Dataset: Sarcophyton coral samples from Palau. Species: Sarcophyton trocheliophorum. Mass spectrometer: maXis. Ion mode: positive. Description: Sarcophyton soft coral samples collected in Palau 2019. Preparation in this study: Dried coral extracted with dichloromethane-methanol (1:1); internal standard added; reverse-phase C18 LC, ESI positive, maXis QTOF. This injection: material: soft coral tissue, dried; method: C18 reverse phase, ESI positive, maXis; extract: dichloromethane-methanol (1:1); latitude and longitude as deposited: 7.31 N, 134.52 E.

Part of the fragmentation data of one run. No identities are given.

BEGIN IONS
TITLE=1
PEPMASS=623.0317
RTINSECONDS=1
623.0318 100
540.0042 80
477.9857 29
558.0163 25
393.9644 18
475.9903 17
455.9826 15
415.9669 11
413.9709 11
541.0062 8
331.9444 8
351.9512 6
289.9321 5
457.9789 4
353.9460 4
395.9592 3
END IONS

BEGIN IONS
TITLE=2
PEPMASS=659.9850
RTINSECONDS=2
341.1990 100
343.2187 20
357.1994 19
339.1824 18
342.2012 14
325.2068 11
340.1832 10
343.1782 9
622.0312 9
359.2121 8
602.0204 8
357.2346 7
355.2206 6
475.5137 6
345.2311 6
323.1937 5
283.9139 5
296.1468 5
582.0126 5
484.8416 5
END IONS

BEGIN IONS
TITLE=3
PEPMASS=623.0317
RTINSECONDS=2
623.0319 100
540.0042 81
477.9852 32
558.0154 27
475.9891 19
393.9639 19
455.9838 15
413.9713 12
415.9663 10
331.9443 10
541.0056 9
351.9514 7
289.9304 6
457.9775 5
290.9143 4
373.9557 4
353.9465 4
269.9222 4
478.9821 4
559.0186 3
END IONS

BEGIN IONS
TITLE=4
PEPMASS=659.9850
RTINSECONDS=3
341.1989 100
343.2139 48
342.2019 37
357.1971 33
339.1840 32
358.1960 18
340.1855 16
602.0220 16
345.2265 14
355.2207 13
325.2023 13
355.1816 12
622.0176 10
343.1729 10
345.1915 8
357.1571 7
326.2072 6
161.0825 6
344.2191 6
356.1850 5
582.0258 5
END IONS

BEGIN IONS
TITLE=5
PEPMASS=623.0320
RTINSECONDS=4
623.0317 100
540.0035 87
477.9855 33
558.0150 26
475.9895 19
393.9637 19
455.9839 16
415.9665 12
413.9706 12
541.0059 10
331.9442 10
351.9507 7
457.9783 6
289.9308 5
478.9864 4
353.9469 4
329.9480 4
END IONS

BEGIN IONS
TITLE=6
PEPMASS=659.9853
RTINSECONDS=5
341.1989 100
343.2133 36
339.1827 22
342.2026 21
357.1909 18
325.2072 17
355.2149 17
602.0180 14
343.1810 11
622.0283 9
344.2146 9
341.1601 9
345.2310 8
454.8449 8
359.2060 8
345.1961 6
356.2209 5
355.1792 5
326.2091 4
340.1909 4
640.9940 4
358.1932 4
345.2907 4
327.2122 4
328.2166 4
END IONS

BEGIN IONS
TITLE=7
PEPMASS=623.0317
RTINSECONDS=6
623.0316 100
540.0040 86
477.9854 32
558.0146 28
475.9899 21
393.9635 19
455.9835 17
415.9664 13
413.9711 13
541.0074 10
331.9441 10
351.9509 8
289.9308 5
457.9796 5
290.9149 4
373.9555 4
353.9473 4
395.9601 4
269.9230 4
287.9352 3
END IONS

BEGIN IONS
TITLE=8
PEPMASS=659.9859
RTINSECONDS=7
341.1983 100
343.2144 51
342.2047 27
339.1825 22
340.1859 21
357.1947 20
602.0202 17
343.1749 15
325.2022 13
345.2292 13
355.1791 12
344.2163 12
355.2160 9
323.1895 7
327.2133 6
359.2099 6
325.0948 5
361.2279 5
326.2014 5
405.1837 5
END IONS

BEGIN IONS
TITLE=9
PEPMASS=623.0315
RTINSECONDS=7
623.0325 100
540.0043 78
477.9855 31
558.0148 27
475.9897 18
393.9637 17
455.9837 17
413.9713 11
415.9657 11
541.0065 9
331.9444 9
351.9518 7
289.9313 6
457.9797 5
395.9610 4
269.9239 4
353.9474 4
333.9399 4
END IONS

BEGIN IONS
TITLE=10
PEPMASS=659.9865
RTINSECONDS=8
341.1991 100
343.2127 36
342.2025 28
339.1861 23
357.1929 17
622.0253 15
602.0217 15
355.1808 14
345.2312 10
361.2256 10
343.1785 9
355.2225 8
340.1886 8
344.2145 6
325.2017 6
341.1401 5
379.1874 4
623.0345 4
358.2024 4
359.2108 4
END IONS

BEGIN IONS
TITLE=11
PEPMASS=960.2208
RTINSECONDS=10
644.0117 100
339.1833 67
341.1996 48
645.0108 15
340.1872 12
342.2015 11
357.1975 8
343.2117 4
358.1979 3
622.0369 3
325.1989 3
343.1773 2
646.0173 2
END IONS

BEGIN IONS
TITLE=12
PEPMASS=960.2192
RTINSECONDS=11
644.0106 100
339.1822 87
341.2002 78
260.9922 17
340.1850 16
645.0096 15
342.2067 14
303.0156 13
622.0325 13
343.2161 9
261.9939 8
357.1930 6
359.2101 5
242.9802 5
305.0192 4
262.9913 4
304.0203 4
358.2035 3
243.9822 3
559.1982 3
447.9466 3
274.9303 3
276.9678 3
752.7432 3
533.1516 3
387.1644 3
404.9244 3
END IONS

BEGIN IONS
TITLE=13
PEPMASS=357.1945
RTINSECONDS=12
218.9666 100
182.9438 53
200.9532 41
220.9667 22
190.9679 21
234.9467 16
357.1923 15
183.9442 15
332.9586 15
197.1063 15
154.0631 14
221.9638 13
192.9646 13
219.9677 11
202.9522 10
172.0799 10
136.0532 10
296.9357 8
138.9472 8
154.9416 8
201.9575 8
173.1101 8
232.9930 8
334.9503 8
155.0648 8
306.9573 7
172.9590 7
288.1834 7
84.9288 7
175.9553 7
313.1241 7
355.2116 7
198.9235 7
141.0783 7
134.9711 7
184.9451 7
END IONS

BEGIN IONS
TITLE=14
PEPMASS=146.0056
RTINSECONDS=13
144.0776 100
128.0439 15
129.0513 7
84.0488 6
101.0159 4
114.0271 4
98.0665 3
86.0260 3
102.0606 2
END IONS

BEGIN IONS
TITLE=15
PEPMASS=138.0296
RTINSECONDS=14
138.0297 100
94.0340 49
92.0182 31
78.0002 20
93.0256 16
96.0134 14
110.0310 11
79.0073 8
95.0373 5
65.0029 4
136.0139 4
80.0152 2
125.0207 2
119.0082 2
110.0057 2
97.0160 1
111.0340 1
97.0466 1
END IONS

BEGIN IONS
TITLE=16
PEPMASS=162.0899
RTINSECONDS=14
162.0900 100
160.0742 28
102.0612 17
116.0788 16
114.0624 7
98.0656 6
83.0401 6
84.9964 4
103.0095 3
88.0429 2
130.0602 2
115.0334 2
84.0490 2
142.0621 2
82.0340 2
160.1088 1
101.0288 1
86.0629 1
117.0815 1
88.0063 1
99.0688 1
72.0460 1
144.0611 1
70.9783 1
70.0302 1
146.0587 1
59.0349 1
118.0572 1
115.0681 1
127.0383 1
128.0806 1
END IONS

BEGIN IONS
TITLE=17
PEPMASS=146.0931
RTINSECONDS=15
144.0773 100
146.0929 89
128.0446 19
84.0478 6
129.0505 6
85.0553 5
101.0174 5
114.0267 4
119.8904 3
58.0296 3
82.0325 3
102.0609 2
70.0304 2
100.0817 2
86.0295 2
98.0649 2
END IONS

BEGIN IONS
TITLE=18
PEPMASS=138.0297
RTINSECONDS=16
138.0297 100
94.0338 60
92.0178 32
78.0004 26
96.0137 16
93.0254 15
79.0076 11
110.0311 10
119.0075 6
65.0028 6
95.0367 4
110.0067 3
125.0208 2
94.0080 2
80.0137 2
97.0450 2
136.0128 2
106.0011 1
97.0156 1
END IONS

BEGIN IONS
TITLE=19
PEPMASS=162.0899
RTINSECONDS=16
162.0903 100
160.0744 34
102.0620 24
116.0787 17
114.0638 11
98.0658 9
83.0395 6
88.0432 3
84.9961 3
103.0628 3
101.0299 3
82.0298 2
100.0458 2
127.0331 2
103.0094 2
117.0824 2
119.8915 2
118.0597 2
130.0594 2
58.0271 1
98.9703 1
120.0445 1
60.0458 1
99.0691 1
END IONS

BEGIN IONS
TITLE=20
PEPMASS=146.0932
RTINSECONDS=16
144.0772 100
146.0929 61
128.0442 20
119.8921 10
123.9871 9
129.0524 6
87.0108 6
84.0118 6
114.0253 5
126.0130 4
81.9812 4
82.0322 4
84.0481 4
87.0340 4
98.0688 4
86.0252 3
END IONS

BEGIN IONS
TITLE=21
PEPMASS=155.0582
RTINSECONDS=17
109.0471 100
110.0546 53
155.0583 40
95.0297 23
137.0458 12
111.0610 7
68.0138 3
END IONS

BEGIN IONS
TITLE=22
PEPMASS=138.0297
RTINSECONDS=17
138.0299 100
94.0343 56
92.0180 43
77.9999 27
96.0138 15
93.0257 13
79.0075 10
110.0312 9
119.0073 8
95.0372 5
110.0064 4
65.0021 3
80.0156 3
109.0148 3
124.0103 2
136.0138 2
105.0409 1
91.9923 1
82.0066 1
END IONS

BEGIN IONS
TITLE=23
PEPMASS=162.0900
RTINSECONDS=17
144.0561 100
143.0476 39
162.0898 30
117.0422 23
160.0743 11
115.0249 11
145.0586 11
155.0361 9
116.0792 9
114.0626 6
118.0403 5
102.0622 4
128.0259 4
127.0266 3
98.0652 3
146.0603 3
91.0223 3
85.0541 3
117.0817 2
116.0255 2
146.0365 2
58.0287 2
83.0386 2
END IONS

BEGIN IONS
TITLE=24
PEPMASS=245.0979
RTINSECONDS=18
186.0798 100
245.0974 45
230.0745 32
137.0464 28
184.0637 23
84.9961 19
150.0543 15
214.1627 12
187.0806 12
209.0740 10
163.0642 10
127.0240 9
212.1457 9
199.0878 9
151.0638 8
199.0536 8
112.0215 7
144.0546 7
155.0580 7
113.0064 7
183.0598 6
136.0368 6
185.0713 6
168.0664 5
84.0473 5
138.0541 5
79.0192 4
112.0463 4
144.0772 4
109.9949 4
166.0533 4
114.0745 4
197.0709 4
156.0620 4
149.0459 4
119.0589 3
END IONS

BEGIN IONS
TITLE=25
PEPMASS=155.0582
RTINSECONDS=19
109.0471 100
110.0547 62
155.0579 44
95.0293 19
137.0457 9
111.0618 7
68.0146 4
END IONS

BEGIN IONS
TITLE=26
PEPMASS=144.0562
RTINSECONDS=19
144.0563 100
115.0258 78
117.0312 42
91.0226 32
128.0364 19
142.0412 17
116.0330 15
127.0264 15
129.0481 9
103.0257 9
129.0323 8
105.9744 7
114.0290 7
118.0413 6
73.0422 6
123.9879 6
64.9425 5
84.0503 5
112.9996 5
118.9989 5
102.0170 4
79.0202 4
126.0161 4
84.9276 4
89.0086 4
97.0459 4
130.0358 4
101.0171 4
98.0661 3
119.8931 3
104.0182 3
END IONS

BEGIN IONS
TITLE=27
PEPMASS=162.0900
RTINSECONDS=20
144.0558 100
162.0893 78
160.0737 44
143.0498 33
102.0620 28
117.0415 27
115.0275 17
155.0421 16
114.0642 16
91.0224 14
145.0566 13
116.0788 13
116.0270 8
98.0683 8
103.0077 7
127.0287 6
118.0431 6
146.0469 6
88.0415 5
131.0332 5
84.9970 5
107.0519 5
65.0055 5
128.0255 5
152.9369 5
92.0273 4
106.0482 4
103.9124 4
END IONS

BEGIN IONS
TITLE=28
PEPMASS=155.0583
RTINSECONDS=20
109.0473 100
110.0549 56
155.0581 40
95.0294 16
137.0455 11
111.0594 7
68.0137 3
END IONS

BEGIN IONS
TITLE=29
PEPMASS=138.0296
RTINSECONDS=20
138.0292 100
94.0338 52
92.0180 30
78.0002 17
93.0247 13
110.0319 12
96.0141 11
79.0078 9
65.0024 7
95.0373 6
80.0145 3
66.0083 2
67.0079 2
108.0131 2
119.0071 2
125.0209 2
121.0588 1
END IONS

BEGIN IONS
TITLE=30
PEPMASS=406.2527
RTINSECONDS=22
406.2515 100
404.2336 38
161.0751 29
386.2264 29
215.0419 28
147.0569 26
368.2140 21
187.0909 20
344.1815 19
360.1725 19
389.1852 19
199.0947 19
133.0749 18
123.0536 17
131.0597 17
119.0572 17
388.2446 15
189.0704 14
181.0800 14
370.2317 13
360.2442 12
175.0889 12
330.1980 12
141.0454 12
105.0433 12
149.0727 12
145.0760 12
157.0768 11
179.0868 11
189.1089 11
364.1913 11
138.0719 11
163.0522 11
175.0549 11
109.0716 11
135.0924 11
END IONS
